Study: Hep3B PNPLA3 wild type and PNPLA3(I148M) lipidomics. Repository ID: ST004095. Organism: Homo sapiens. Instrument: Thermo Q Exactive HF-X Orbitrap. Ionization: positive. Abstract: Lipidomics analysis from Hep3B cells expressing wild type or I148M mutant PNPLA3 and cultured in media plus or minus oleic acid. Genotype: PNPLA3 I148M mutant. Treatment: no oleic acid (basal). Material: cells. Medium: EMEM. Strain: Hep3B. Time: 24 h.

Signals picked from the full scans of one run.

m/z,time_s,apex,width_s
438.3787,1198,1.2e6,293
282.2787,1198,1.1e6,27
1406.0088,1198,7.6e5,13
952.7923,1199,6.6e6,4
623.5029,1199,5.7e6,5
537.4877,1199,5.3e6,6
1713.4906,1199,5.2e6,5
509.4562,1199,5.2e6,6
1687.4757,1199,4.2e6,4
1775.5075,1199,4.0e6,4
879.7366,1199,2.8e6,13
524.4755,1199,2.8e6,4
1574.4353,1199,2.5e6,4
962.8163,1199,2.1e6,20
1662.4633,1199,1.8e6,4
1726.4939,1199,1.8e6,7
905.6902,1199,1.6e6,7
1694.4405,1199,1.5e6,5
968.8826,1199,1.4e6,30
827.7496,1199,1.3e6,8
1397.0221,1199,1.2e6,12
224.1943,1199,1.0e6,4
1000.8928,1199,9.6e5,16
659.5130,1199,7.2e5,18
290.2685,1199,7.1e5,21
917.6988,1199,6.9e6,5
787.6774,1199,3.6e6,5
1026.8477,1199,2.6e6,6
888.9699,1199,2.6e6,4
904.6727,1199,2.3e6,4
889.9606,1199,1.8e6,4
866.7716,1199,1.1e6,11
688.5204,1199,1.1e6,21
663.6395,1199,9.5e5,23
1668.4301,1199,9.2e5,7
939.8155,1200,2.4e6,5
627.5334,1200,7.8e5,5
963.8174,1201,1.8e6,20
979.7697,1201,1.4e6,5
868.6883,1201,7.6e5,5
892.7887,1201,6.9e5,5
865.7255,1202,5.7e6,5
825.6938,1202,3.9e6,5
916.7937,1202,2.2e6,6
891.7401,1202,2.0e6,6
881.6995,1202,1.9e6,5
587.5026,1202,1.7e6,5
707.6058,1202,1.3e6,6
1476.0723,1202,1.1e6,8
246.1010,1202,1.0e6,23
915.7424,1202,7.2e5,5
256.2631,1202,6.2e5,8
955.7701,1203,5.6e6,5
1006.8434,1203,1.6e6,6
1471.0341,1203,8.9e5,7
338.3414,1203,8.2e5,8
1451.0609,1203,7.8e5,5
971.7454,1204,1.7e6,4
419.3151,1204,1.3e6,10
1027.9117,1204,1.2e6,10
468.3890,1204,7.1e5,6
271.1512,1204,6.0e5,5
945.7304,1205,6.7e6,6
965.8270,1205,1.4e6,5
653.5493,1205,1.4e6,5
979.8394,1205,1.3e6,5
600.4673,1205,1.2e6,9
892.7434,1205,1.0e6,7
1857.5818,1205,8.6e5,4
218.2112,1205,8.1e5,5
743.6772,1205,7.8e5,9
986.8853,1205,6.3e5,6
966.8484,1206,2.7e6,5
369.3511,1206,1.5e6,5
1768.5401,1206,1.1e6,7
1005.8534,1206,8.2e5,5
1859.5918,1206,8.2e5,5
988.8303,1206,7.3e5,9
571.4599,1206,6.2e5,8
919.7146,1207,6.5e6,6
1805.5530,1207,5.3e6,4
940.8298,1207,3.5e6,5
1831.5687,1207,2.9e6,6
925.9126,1207,1.8e6,5
916.6317,1207,1.2e6,4
747.6626,1207,1.2e6,7
644.4934,1207,1.1e6,11
933.0786,1207,1.1e6,4
227.0700,1207,7.5e5,6
546.2849,1207,7.1e5,5
1779.5383,1207,5.5e6,5
718.6456,1207,2.5e6,57
947.7352,1207,1.6e6,6
894.7010,1207,1.2e6,8
224.6982,1207,1.1e6,4
625.5188,1208,4.5e6,7
1753.5216,1208,3.7e6,3
1026.8480,1208,2.8e6,5
651.5340,1208,1.9e6,7
664.4566,1208,1.2e6,12
599.5031,1209,5.1e6,4
930.8099,1209,4.9e6,3
895.7129,1209,3.0e6,3
684.6114,1209,2.1e6,177
700.6058,1209,1.7e6,6
856.8104,1210,3.8e6,5
214.3773,1210,2.6e6,6
1691.5017,1210,1.9e6,4
1678.4926,1211,3.3e6,4
1665.4867,1211,2.5e6,5
855.7334,1212,2.8e6,6
212.1940,1212,2.4e6,13
569.5406,1212,2.3e6,4
212.4448,1212,2.2e6,6
849.6957,1213,5.3e6,5
856.0497,1213,4.9e6,5
841.5825,1213,4.4e6,7
1658.4486,1213,4.3e6,7
212.1885,1213,2.7e6,9
205.6901,1213,2.4e6,8
212.4395,1213,2.2e6,9
880.7883,1213,2.1e6,9
205.9407,1213,2.0e6,5
302.7932,1213,1.8e6,6
214.3739,1214,5.9e6,10
831.7409,1214,2.8e6,5
570.4570,1214,2.2e6,17
822.3127,1214,2.2e6,8
815.8943,1215,6.5e6,6
214.3710,1215,5.0e6,11
816.8852,1215,3.3e6,5
205.9356,1215,2.3e6,5
549.5123,1215,1.9e6,8
1607.4165,1215,5.6e6,4
1632.4274,1215,5.5e6,5
910.7856,1215,5.5e6,5
911.7890,1215,5.2e6,5
843.6837,1215,3.7e6,11
1660.4480,1215,3.0e6,7
205.6846,1215,2.8e6,7
302.7907,1215,1.8e6,16
878.7811,1217,6.5e6,10
853.7688,1217,3.3e6,5
495.4401,1217,1.9e6,5
218.6926,1217,1.3e6,9
1782.5589,1218,2.4e6,3
526.4310,1218,2.1e6,22
1755.5386,1218,1.9e6,5
700.6056,1218,1.7e6,9
218.6979,1218,1.5e6,6
860.7684,1219,6.4e6,5
895.7148,1219,4.8e6,11
849.8688,1219,3.7e6,4
1710.4764,1219,3.1e6,4
482.4044,1219,1.5e6,24
930.8087,1220,5.8e6,10
869.6992,1220,5.6e6,7
1684.4613,1220,3.5e6,5
1641.4911,1220,2.5e6,6
929.7590,1220,2.4e6,4
963.9058,1220,2.0e6,19
384.3256,1220,1.4e6,20
1667.5074,1221,4.1e6,11
1002.8476,1222,6.7e6,5
903.7426,1222,2.6e6,5
274.2737,1222,2.3e6,27
1736.4951,1222,1.3e6,6
584.4730,1222,1.2e6,21
1757.5515,1223,5.1e6,10
627.5342,1223,3.9e6,5
896.7188,1223,2.3e6,10
1026.8469,1223,2.1e6,4
867.2733,1223,1.7e6,7
990.8492,1223,1.7e6,13
835.7569,1223,1.4e6,5
707.6063,1223,1.1e6,7
1451.0657,1223,7.8e5,5
956.8261,1224,5.4e6,5
921.7294,1224,4.7e6,5
815.7081,1224,4.1e6,5
878.7971,1224,3.3e6,4
883.7744,1224,2.8e6,4
881.7473,1224,2.5e6,8
1783.5698,1224,2.4e6,7
565.5171,1224,2.1e6,5
892.9501,1224,1.5e6,4
909.7760,1224,1.4e6,4
943.8505,1224,1.4e6,4
1698.4796,1224,9.3e5,4
669.6247,1225,9.8e5,4
1745.5525,1225,7.0e6,10
945.8297,1225,3.0e6,4
944.8260,1225,2.8e6,5
1054.8795,1225,2.6e6,4
909.7286,1225,2.1e6,4
1738.5051,1225,1.4e6,4
217.1045,1225,1.4e6,20
664.4558,1225,1.2e6,6
732.5500,1225,1.1e6,14
282.2789,1225,1.0e6,6
